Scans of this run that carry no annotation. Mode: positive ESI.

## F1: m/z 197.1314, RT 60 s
{{116.9747, 17} {120.9518, 29} {122.9518, 29} {134.9392, 15} {138.9642, 46} {148.0109, 12} {152.9533, 13} {154.0770, 16} {156.9726, 47} {157.9607, 23} {174.9829, 100} {176.9827, 29} {192.9884, 18} {194.9473, 13}}

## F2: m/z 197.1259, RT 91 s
{{78.0435, 13} {106.9928, 18} {115.0532, 13} {120.9534, 30} {138.9630, 76} {140.9580, 21} {152.9531, 14} {156.9731, 100} {157.9635, 14} {158.9691, 32} {174.9825, 95} {175.9740, 19} {176.9852, 36} {192.9826, 19}}

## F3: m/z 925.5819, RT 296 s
{{84.0434, 36} {101.0701, 30} {102.0574, 47} {120.0797, 100} {129.1037, 71} {159.0896, 29} {229.1178, 39} {242.1487, 30} {249.1246, 36} {330.1612, 30} {389.2501, 30} {821.4348, 28} {921.9969, 30} {923.0151, 47}}

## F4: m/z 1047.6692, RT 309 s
{{120.0792, 57} {129.1010, 100} {132.1015, 31} {225.1289, 34} {260.1977, 30} {277.1156, 36} {300.1640, 27} {342.1747, 30} {501.2443, 27} {776.8993, 33} {810.0811, 36} {863.9422, 30} {960.9609, 28} {964.5200, 27}}

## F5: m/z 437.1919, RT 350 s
{{113.1315, 13} {159.9357, 11} {283.8897, 15} {293.8977, 18} {299.8955, 12} {301.3434, 15} {333.3036, 13} {338.8870, 12} {340.1764, 12} {345.8535, 12} {360.3772, 11} {362.8420, 11} {364.8572, 14} {437.1912, 100}}

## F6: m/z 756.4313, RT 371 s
{{84.0420, 29} {86.0974, 30} {120.0825, 33} {129.1018, 100} {155.0825, 28} {201.1247, 57} {229.1190, 49} {231.0807, 59} {244.0925, 31} {272.1760, 32} {286.1408, 34} {315.1265, 29} {456.1566, 34} {512.0418, 29}}

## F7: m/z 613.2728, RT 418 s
{{91.0753, 12} {227.1992, 16} {301.1391, 52} {315.1851, 15} {332.2484, 15} {335.1239, 100} {335.1827, 13} {336.1275, 36} {337.1096, 38} {367.8882, 13} {369.8660, 11} {400.8294, 12} {464.3111, 12} {515.7506, 14}}

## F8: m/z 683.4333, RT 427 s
{{282.9025, 4} {301.1396, 5} {403.2889, 3} {403.3448, 4} {449.8188, 5} {499.3236, 4} {556.9438, 4} {560.8635, 4} {561.2825, 3} {571.2072, 4} {572.7380, 4} {598.9507, 3} {678.1637, 4} {683.4351, 100}}

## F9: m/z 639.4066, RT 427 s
{{89.0623, 5} {187.1509, 4} {226.0785, 3} {263.2188, 3} {287.1489, 4} {312.2836, 4} {320.1775, 3} {359.8680, 4} {371.2398, 3} {385.8557, 4} {388.0182, 3} {423.1699, 3} {518.7874, 3} {639.4070, 100}}

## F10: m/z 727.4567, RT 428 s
{{119.0731, 8} {291.1437, 10} {353.8817, 10} {357.2292, 10} {390.0179, 10} {394.0485, 8} {397.0335, 8} {413.0080, 10} {482.2889, 8} {513.7795, 9} {518.5720, 9} {565.2930, 8} {638.7260, 8} {727.4599, 100}}

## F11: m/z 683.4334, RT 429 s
{{85.9144, 7} {99.0536, 9} {161.0616, 6} {257.1232, 6} {259.7214, 7} {273.9501, 7} {382.8161, 6} {478.4246, 7} {481.2246, 7} {519.2739, 7} {543.1069, 7} {566.7360, 6} {654.2947, 6} {683.4345, 100}}

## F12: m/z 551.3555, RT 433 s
{{86.0065, 11} {100.9923, 9} {124.9401, 9} {126.0536, 11} {237.1694, 9} {266.0549, 9} {271.1472, 10} {277.2184, 10} {322.8833, 11} {323.8235, 11} {339.2290, 9} {359.3404, 10} {415.2006, 10} {551.3575, 100}}

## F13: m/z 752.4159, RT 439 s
{{86.0969, 56} {129.1034, 51} {187.1459, 69} {201.1256, 100} {229.1188, 57} {231.0803, 84} {244.0954, 69} {286.1402, 51} {298.1020, 48} {315.1289, 33} {341.1276, 57} {456.1532, 42} {474.1621, 61} {483.2891, 34}}

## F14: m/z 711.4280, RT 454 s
{{155.0336, 10} {158.9667, 10} {181.0872, 9} {217.9684, 8} {304.9254, 8} {321.9121, 8} {337.2166, 8} {343.2203, 12} {385.1804, 12} {396.8671, 10} {518.7707, 9} {519.8262, 11} {665.6726, 10} {711.4277, 100}}

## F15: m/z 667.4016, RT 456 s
{{144.0805, 11} {201.1310, 10} {271.0780, 11} {301.8503, 11} {343.2187, 11} {436.7680, 10} {437.9113, 11} {468.2943, 15} {492.8805, 12} {496.7765, 11} {591.7662, 10} {623.1761, 9} {632.7354, 10} {667.4019, 100}}

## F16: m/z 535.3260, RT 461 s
{{136.8271, 10} {307.2314, 9} {307.7683, 9} {343.8751, 9} {346.9231, 10} {360.7321, 9} {391.8615, 10} {402.8819, 11} {449.2143, 12} {479.2857, 11} {511.4751, 10} {532.4527, 10} {533.3883, 12} {535.3226, 100}}

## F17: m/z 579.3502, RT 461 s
{{221.9072, 10} {272.0448, 9} {285.1737, 14} {301.1409, 18} {313.8983, 12} {326.2138, 10} {334.0809, 10} {350.8629, 10} {358.8505, 9} {373.1998, 9} {391.8457, 11} {576.4172, 25} {577.4199, 13} {579.3475, 100}}

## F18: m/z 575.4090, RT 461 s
{{86.0932, 8} {133.0928, 9} {147.1127, 10} {165.0928, 10} {271.9301, 10} {285.1778, 11} {301.1384, 10} {303.1885, 10} {325.2558, 9} {386.3167, 9} {389.0959, 11} {389.8570, 9} {400.0220, 9} {575.4150, 100}}

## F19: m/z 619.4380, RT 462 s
{{208.9678, 15} {289.9467, 21} {291.2387, 16} {352.9849, 13} {357.3345, 13} {393.9733, 24} {395.9688, 18} {413.9656, 16} {455.9886, 22} {461.3346, 13} {477.9884, 18} {540.0035, 100} {558.0112, 29} {619.4409, 52}}

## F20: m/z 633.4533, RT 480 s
{{99.0456, 11} {229.1917, 9} {246.0652, 9} {290.2759, 10} {301.1603, 10} {302.1374, 8} {303.2234, 9} {319.2568, 9} {322.8759, 9} {327.2378, 9} {368.3650, 9} {432.8429, 11} {560.7880, 9} {633.4500, 100}}

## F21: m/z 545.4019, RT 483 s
{{109.0978, 7} {197.0222, 7} {213.0134, 9} {228.1037, 7} {266.9344, 8} {301.1398, 8} {317.0798, 7} {327.1697, 8} {344.1259, 8} {353.9343, 8} {373.2326, 9} {447.2886, 8} {478.9638, 8} {545.4016, 100}}

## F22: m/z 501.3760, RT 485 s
{{135.0817, 6} {158.9619, 7} {300.8859, 8} {302.6871, 8} {322.8734, 12} {334.0844, 7} {389.2684, 8} {400.1173, 6} {407.1988, 7} {410.8292, 7} {436.2867, 6} {436.9555, 6} {496.6751, 6} {501.3745, 100}}

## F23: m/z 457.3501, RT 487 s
{{125.0979, 10} {177.1681, 11} {239.0835, 11} {256.2663, 10} {283.2720, 12} {287.1482, 11} {339.2239, 12} {343.2143, 18} {350.8778, 12} {417.2001, 10} {425.2746, 10} {455.2322, 11} {455.3328, 11} {457.3480, 100}}

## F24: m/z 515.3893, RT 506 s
{{115.0895, 10} {164.9164, 11} {175.0392, 10} {235.1042, 14} {236.1478, 14} {257.2634, 14} {285.1238, 11} {355.2744, 12} {401.2435, 10} {470.2975, 13} {512.4986, 14} {513.2526, 12} {513.5068, 16} {515.3895, 100}}

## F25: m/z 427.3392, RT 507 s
{{90.9766, 12} {123.0427, 5} {131.0981, 6} {142.9874, 6} {158.9641, 10} {174.1433, 6} {175.0022, 6} {226.9699, 6} {302.2202, 6} {303.0952, 6} {316.8564, 5} {348.1310, 6} {351.1717, 6} {427.3383, 100}}

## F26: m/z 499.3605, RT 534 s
{{158.9629, 21} {164.9223, 8} {184.8904, 9} {189.1171, 8} {189.1663, 8} {200.8665, 10} {223.0104, 9} {226.9536, 14} {228.9543, 8} {300.9330, 9} {321.1747, 8} {325.0231, 8} {382.9913, 9} {499.3603, 100}}

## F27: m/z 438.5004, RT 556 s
{{108.9089, 11} {123.1665, 11} {149.0201, 11} {162.9060, 12} {184.8920, 9} {196.2110, 9} {214.2518, 11} {215.2649, 9} {286.0913, 9} {321.1423, 9} {380.1600, 10} {393.2242, 14} {433.3932, 11} {438.5022, 100}}

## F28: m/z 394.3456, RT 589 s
{{68.9865, 1} {134.0965, 15} {135.0988, 3} {149.0574, 1} {157.1919, 1} {191.1148, 1} {206.1218, 1} {244.0669, 1} {282.2267, 1} {322.2492, 4} {323.2577, 3} {324.2581, 1} {379.3217, 2} {394.3452, 100}}

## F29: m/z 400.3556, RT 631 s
{{90.9745, 7} {160.1112, 7} {184.8858, 10} {205.0458, 7} {233.0686, 7} {301.1490, 7} {354.9847, 7} {355.1458, 8} {357.3783, 8} {384.2122, 8} {385.3509, 7} {397.4562, 7} {397.7812, 8} {400.3558, 100}}

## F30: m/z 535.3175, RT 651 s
{{162.9952, 18} {176.9712, 10} {190.9023, 10} {230.9784, 13} {232.0976, 11} {249.1919, 10} {278.1162, 13} {353.1543, 13} {371.0191, 11} {397.2765, 10} {409.1962, 11} {445.2486, 13} {467.1739, 13} {535.3192, 100}}

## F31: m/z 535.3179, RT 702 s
{{153.0134, 15} {162.9980, 21} {175.0331, 14} {184.8899, 14} {215.0696, 13} {279.2028, 13} {301.2104, 13} {326.8740, 13} {369.0892, 14} {423.0497, 14} {497.8433, 12} {501.2690, 13} {533.3246, 15} {535.3155, 100}}

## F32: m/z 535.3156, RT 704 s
{{71.9341, 15} {162.9971, 17} {168.9854, 11} {184.0635, 13} {201.1228, 13} {203.0671, 12} {227.9917, 11} {235.1374, 11} {253.0332, 13} {256.9568, 13} {301.2040, 16} {339.2043, 12} {368.0661, 12} {535.3146, 100}}

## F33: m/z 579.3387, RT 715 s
{{112.1192, 15} {119.0820, 15} {125.0202, 11} {162.9084, 13} {190.9005, 12} {268.8170, 12} {276.9894, 14} {345.2011, 14} {373.2283, 15} {490.1494, 12} {493.2086, 12} {493.2704, 12} {519.5596, 12} {579.3405, 100}}

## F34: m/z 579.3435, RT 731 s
{{148.9828, 10} {168.8847, 10} {177.0096, 9} {255.0898, 12} {278.1971, 9} {280.0270, 9} {282.9788, 12} {327.2321, 15} {328.2252, 9} {329.2332, 9} {373.2304, 20} {535.1965, 9} {577.4037, 10} {579.3442, 100}}

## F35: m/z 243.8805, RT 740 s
{{100.1096, 25} {115.9610, 15} {124.0853, 16} {130.1556, 16} {142.1575, 100} {143.1641, 10} {160.0891, 12} {184.2044, 15} {185.2086, 11} {186.2193, 36} {187.2242, 23} {192.8750, 10} {213.1231, 10} {242.2805, 47}}

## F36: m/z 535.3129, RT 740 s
{{153.0180, 12} {158.9607, 22} {162.9921, 37} {177.0172, 14} {183.0828, 14} {299.1915, 14} {301.2082, 14} {325.2077, 13} {346.9954, 13} {401.1456, 13} {419.1692, 17} {450.1997, 16} {491.2374, 12} {535.3148, 100}}

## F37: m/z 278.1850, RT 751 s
{{91.0537, 36} {105.0679, 51} {117.0668, 50} {129.0679, 27} {155.0824, 40} {178.0745, 37} {179.0836, 35} {191.0817, 100} {192.0855, 35} {203.0814, 24} {204.0885, 43} {205.0951, 70} {218.1051, 66} {233.1278, 45}}

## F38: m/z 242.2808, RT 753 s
{{65.0522, 10} {84.9555, 9} {100.1127, 40} {107.0622, 11} {114.9531, 9} {116.9697, 10} {142.1558, 100} {143.1709, 12} {160.0837, 14} {184.2004, 20} {186.2195, 29} {198.2175, 10} {210.8810, 10} {242.2816, 57}}

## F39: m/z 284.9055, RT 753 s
{{115.9613, 100} {117.9589, 33} {192.8711, 40} {202.8641, 28} {210.8803, 68} {212.8776, 19} {215.8861, 46} {220.8651, 22} {228.8917, 38} {230.8665, 25} {233.8973, 55} {238.8745, 25} {240.8703, 26} {246.8996, 34}}

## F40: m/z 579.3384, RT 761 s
{{151.0762, 12} {185.0749, 13} {190.9001, 14} {198.9963, 12} {213.0066, 11} {249.1420, 12} {257.1344, 11} {278.9989, 12} {328.2269, 11} {343.2329, 15} {363.1612, 12} {391.1896, 11} {513.2343, 12} {579.3389, 100}}

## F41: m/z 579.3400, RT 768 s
{{162.9997, 12} {203.1369, 12} {225.0112, 12} {255.0517, 15} {285.1081, 12} {327.2189, 12} {343.2191, 17} {354.9715, 17} {363.1683, 12} {373.2261, 24} {397.2041, 11} {399.1088, 13} {443.1857, 12} {579.3408, 100}}

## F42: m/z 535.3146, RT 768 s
{{158.9604, 19} {161.0129, 12} {162.9931, 16} {191.0400, 11} {231.0601, 11} {233.0739, 19} {273.0700, 11} {301.2026, 18} {331.1847, 11} {354.1629, 13} {371.2250, 11} {532.3939, 13} {533.3310, 20} {535.3105, 100}}

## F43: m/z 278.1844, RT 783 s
{{91.0529, 33} {105.0681, 57} {117.0678, 55} {129.0676, 27} {155.0826, 35} {178.0748, 33} {179.0810, 39} {191.0824, 100} {192.0880, 42} {203.0824, 44} {204.0900, 45} {205.0961, 40} {218.1035, 57} {233.1277, 65}}

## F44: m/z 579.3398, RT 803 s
{{131.0838, 13} {158.9596, 15} {162.9987, 13} {179.9027, 14} {227.0908, 14} {229.1415, 14} {306.0236, 16} {315.1696, 15} {327.0975, 14} {327.2151, 28} {374.2238, 15} {455.1619, 13} {463.2989, 14} {579.3374, 100}}

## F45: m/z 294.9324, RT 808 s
{{90.9744, 10} {92.9494, 12} {107.0470, 13} {115.9612, 100} {116.9709, 16} {117.9563, 56} {118.9768, 12} {119.9537, 23} {158.9627, 17} {215.0845, 10} {223.9912, 10} {224.1519, 13} {238.1377, 11} {254.2769, 15}}

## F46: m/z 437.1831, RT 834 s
{{155.0644, 14} {158.9625, 14} {161.1306, 15} {162.9928, 31} {255.0497, 13} {297.1198, 13} {301.0424, 13} {303.1270, 14} {311.1492, 15} {325.2031, 14} {349.1981, 16} {355.1643, 12} {435.2530, 14} {437.1831, 100}}

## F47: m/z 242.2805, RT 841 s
{{100.1113, 31} {101.1155, 4} {128.1410, 6} {130.1570, 8} {142.1570, 100} {143.1601, 10} {184.2034, 25} {185.2078, 3} {186.2186, 37} {187.2218, 6} {242.2807, 55}}

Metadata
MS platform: maXis
Run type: blank
Method: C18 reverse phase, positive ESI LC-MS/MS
